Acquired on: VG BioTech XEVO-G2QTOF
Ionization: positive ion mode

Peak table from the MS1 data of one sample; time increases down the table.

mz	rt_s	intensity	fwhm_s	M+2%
765.292	274	6.5e2	1	-
527.186	274	4.9e2	2	-
409.150	274	8.2e2	1	-
340.193	274	5.4e2	2	-
209.150	275	5.3e2	1	-
607.255	275	6.2e2	2	-
535.118	275	4.5e2	0	-
301.071	275	1.4e3	3	-
545.201	275	5.6e2	2	-
251.139	275	9.8e2	8	-
535.107	275	5.1e2	1	-
387.101	275	5.5e2	0	-
706.248	276	9.3e2	1	-
706.235	276	1.5e3	2	-
652.228	276	4.7e2	1	-
527.189	276	7.2e2	1	-
822.316	276	5.3e2	1	-
823.309	276	4.5e2	0	-
837.282	276	6.1e2	2	-
664.206	277	5.0e2	2	-
656.359	277	1.2e3	1	-
295.117	277	1.3e3	2	-
201.163	277	5.7e2	3	-
366.177	277	1.4e3	2	-
209.118	277	7.2e2	3	-
219.174	277	6.7e2	2	-
269.138	277	7.3e2	2	-
689.240	277	5.5e2	1	-
313.129	277	1.2e3	3	-
231.049	277	1.1e3	2	-
822.328	277	6.7e2	1	-
657.370	277	5.4e2	2	-
127.038	277	1.2e3	2	-
331.142	277	6.7e2	2	-
822.307	278	7.5e2	2	-
656.367	278	1.2e3	1	-
588.262	278	6.5e2	2	-
706.226	278	4.8e2	1	-
525.176	278	4.7e2	1	-
119.086	278	4.5e2	1	-
